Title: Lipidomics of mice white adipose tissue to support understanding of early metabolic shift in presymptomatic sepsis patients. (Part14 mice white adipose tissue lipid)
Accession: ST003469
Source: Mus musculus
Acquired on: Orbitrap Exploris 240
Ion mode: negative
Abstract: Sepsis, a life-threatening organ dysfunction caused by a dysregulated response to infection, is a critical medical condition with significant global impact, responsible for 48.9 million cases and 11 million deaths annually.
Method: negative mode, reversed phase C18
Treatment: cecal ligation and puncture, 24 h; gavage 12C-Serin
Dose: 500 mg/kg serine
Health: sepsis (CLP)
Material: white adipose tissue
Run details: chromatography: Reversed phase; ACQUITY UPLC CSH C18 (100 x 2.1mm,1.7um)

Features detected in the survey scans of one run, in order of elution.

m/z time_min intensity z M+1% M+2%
813.192 6.61 2.9e5 - - -
742.155 6.61 2.8e5 - - -
898.081 6.61 2.7e5 - - -
661.109 6.62 9.2e5 1 62 47
878.076 6.62 7.3e5 - - -
896.082 6.62 5.5e5 - - -
843.069 6.62 4.7e5 - - -
825.059 6.62 4.6e5 - - -
836.114 6.62 2.8e5 - - -
372.901 6.62 2.6e5 - - -
378.918 6.62 2.1e5 - - -
642.126 6.63 1.1e6 1 42 -
816.027 6.63 3.0e5 - - -
880.075 6.64 3.5e5 - - -
297.153 6.64 2.0e5 - - -
508.875 6.66 2.1e5 - - -
739.540 6.67 2.0e5 - - -
1029.049 6.67 2.0e5 - - -
957.152 6.67 1.2e5 - - -
805.104 6.68 3.4e5 1 58 -
736.289 6.68 2.3e5 - - -
365.884 6.68 1.6e5 - - -
743.139 6.68 1.4e5 - - -
804.104 6.69 3.9e5 - - -
553.232 6.69 2.2e5 - - -
555.230 6.69 2.1e5 - - -
953.122 6.71 2.7e5 1 96 86
550.183 6.72 5.8e5 1 28 12
556.217 6.72 4.9e5 1 40 67
569.195 6.72 2.2e5 - - -
880.213 6.72 2.1e5 1 62 -
590.197 6.72 2.0e5 - - -
592.194 6.72 1.9e5 - - -
571.192 6.72 1.3e5 - - -
967.173 6.73 1.6e5 1 80 84
491.359 6.73 1.4e5 1 34 -
544.194 6.73 1.3e5 - - -
877.127 6.74 2.1e5 1 81 74
591.329 6.74 1.4e5 - - -
297.047 6.74 1.2e5 - - -
977.133 6.78 1.5e5 1 87 -
939.161 6.79 8.5e5 1 86 80
817.157 6.79 6.5e5 1 75 66
727.107 6.80 3.5e5 1 72 53
512.167 6.80 1.6e5 1 34 -
952.051 6.81 4.7e5 1 90 -
694.481 6.81 2.9e5 1 43 13
944.020 6.81 1.4e5 1 75 55
954.049 6.82 5.2e5 1 51 -
962.079 6.82 4.5e5 1 77 69
976.132 6.82 1.6e5 - - -
933.126 6.83 4.1e5 1 65 58
967.104 6.83 2.7e5 - - -
877.523 6.83 2.5e5 1 46 15
932.133 6.83 1.9e5 - - -
945.510 6.83 1.5e5 1 50 -
815.553 6.84 4.4e5 1 49 13
958.149 6.84 2.1e5 1 59 -
737.536 6.84 1.6e5 - - -
930.132 6.85 2.4e5 - - -
257.819 6.85 1.7e5 - - -
968.102 6.88 4.1e5 1 58 37
966.104 6.88 3.7e5 - - -
947.178 6.88 2.9e5 - - -
956.072 6.88 2.5e5 1 79 -
959.072 6.88 2.4e5 - - -
949.177 6.88 2.3e5 1 48 -
1007.148 6.89 7.4e5 1 90 86
738.507 6.89 4.6e5 1 42 -
931.131 6.89 3.2e5 - - -
956.150 6.89 3.2e5 1 79 -
929.132 6.89 2.7e5 - - -
918.547 6.89 2.0e5 1 52 23
1041.078 6.89 1.8e5 - - -
255.822 6.89 1.7e5 - - -
803.103 6.90 4.3e5 - - -
1038.078 6.91 3.9e5 1 85 80
1028.049 6.92 8.2e5 1 87 108
205.840 6.92 5.7e5 - - -
231.918 6.92 2.0e5 - - -
303.939 6.92 2.0e5 - - -
960.070 6.92 1.9e5 - - -
212.911 6.92 1.5e5 - - -
1020.019 6.93 4.2e5 1 69 60
1011.128 6.93 3.3e5 1 56 31
1018.021 6.93 3.2e5 1 100 -
221.889 6.93 1.5e5 - - -
1026.068 6.93 1.4e5 1 96 -
770.512 6.93 1.2e5 1 50 -
207.837 6.95 5.9e5 - - -
750.529 6.98 3.5e5 1 39 12
209.834 6.98 2.1e5 - - -
1102.068 7.04 1.5e5 1 91 108
876.575 7.09 3.5e5 1 59 18
773.581 7.15 1.3e5 1 60 -
834.529 7.18 1.7e5 1 53 16
920.173 7.21 2.6e5 1 75 -
948.070 7.21 2.0e5 1 55 44
203.087 7.21 1.8e5 - - -
956.096 7.21 1.7e5 - - -
919.094 7.22 2.0e5 1 73 85
904.127 7.22 1.6e5 1 75 -
916.146 7.23 9.2e5 1 68 58
859.198 7.23 3.3e5 1 65 64
894.093 7.23 2.7e5 1 67 -
911.063 7.23 2.0e5 1 35 41
844.531 7.23 2.0e5 1 48 -
946.072 7.23 1.7e5 1 64 -
815.233 7.23 1.6e5 1 61 65
953.053 7.23 1.5e5 - - -
931.201 7.23 1.4e5 1 81 47
912.136 7.23 1.3e5 1 74 87
922.169 7.24 2.2e5 1 61 33
817.158 7.24 1.7e5 1 69 68
909.065 7.24 1.5e5 1 49 -
930.199 7.24 1.4e5 - - -
957.096 7.24 1.3e5 - - -
944.021 7.24 1.3e5 1 80 53
933.132 7.25 1.7e5 1 69 -
954.050 7.26 1.7e5 1 57 -
964.074 7.26 1.7e5 1 71 -
884.060 7.26 1.3e5 1 67 -
952.051 7.27 1.9e5 - - -
554.479 7.27 1.4e5 1 45 -
956.074 7.34 1.7e5 - - -
885.551 7.35 1.8e5 1 54 -
504.135 7.37 1.5e5 - - -
219.845 7.41 7.6e5 - - -
221.842 7.41 5.3e5 - - -
894.547 7.41 4.5e5 1 54 17
494.106 7.41 1.3e5 1 25 -
261.892 7.42 2.7e5 - - -
956.517 7.42 2.5e5 1 58 21
816.530 7.42 1.6e5 1 52 43
962.534 7.42 1.5e5 1 43 15
1024.504 7.42 1.5e5 - - -
502.138 7.43 2.4e5 1 31 -
492.109 7.44 1.3e5 1 24 -
263.889 7.45 1.9e5 - - -
219.892 7.50 1.6e5 - - -
746.513 7.51 2.4e5 - - -
720.497 7.52 2.4e5 - - -
914.028 7.55 8.5e5 1 61 45
912.030 7.55 7.4e5 1 70 -
904.000 7.55 3.4e5 1 62 67
902.001 7.55 2.1e5 1 81 -
489.829 7.55 1.7e5 - - -
747.517 7.55 1.3e5 - - -
203.087 7.56 5.2e5 - - -
921.082 7.56 4.4e5 - - -
892.170 7.56 3.8e5 - - -
929.072 7.56 3.5e5 - - -
945.082 7.56 3.3e5 - - -
909.148 7.56 1.4e5 - - -
942.021 7.57 5.3e5 1 78 -
956.047 7.57 5.1e5 1 48 -
945.020 7.57 3.8e5 1 95 44
203.074 7.57 2.1e5 - - -
894.163 7.58 3.3e5 1 80 -
984.085 7.58 1.8e5 - - -
653.088 7.58 1.8e5 - - -
880.154 7.58 1.4e5 - - -
581.498 7.59 5.7e5 - - -
815.178 7.59 5.6e5 - - -
920.081 7.59 5.3e5 - - -
749.581 7.59 5.0e5 1 34 -
816.179 7.59 4.9e5 - - -
859.185 7.59 4.3e5 - - -
860.186 7.59 4.2e5 1 75 50
728.108 7.59 4.0e5 - - -
938.103 7.59 3.9e5 1 61 -
730.106 7.59 1.7e5 - - -
671.100 7.59 1.6e5 - - -
654.087 7.59 1.6e5 - - -
881.154 7.59 1.3e5 - - -
811.127 7.59 1.2e5 - - -
817.155 7.60 1.0e6 - - -
818.157 7.60 8.4e5 1 80 40
944.020 7.60 6.5e5 - - -
946.083 7.60 2.7e5 1 84 -
679.411 7.60 1.6e5 - - -
952.050 7.61 1.0e6 1 81 -
893.162 7.61 4.0e5 - - -
853.134 7.61 2.3e5 1 62 83
659.354 7.61 1.5e5 - - -
982.533 7.61 1.4e5 - - -
948.018 7.61 1.3e5 - - -
930.113 7.63 7.4e5 1 78 -
946.155 7.63 3.8e5 - - -
570.466 7.63 3.6e5 1 45 -
729.106 7.63 3.2e5 - - -
982.084 7.63 2.5e5 1 72 -
597.484 7.63 2.2e5 - - -
920.563 7.63 2.0e5 - - -
838.186 7.63 1.8e5 - - -
962.079 7.64 7.7e5 1 83 92
1001.094 7.64 3.1e5 1 59 -
352.853 7.64 3.0e5 - - -
949.092 7.64 2.7e5 1 71 -
976.128 7.64 2.1e5 1 91 68
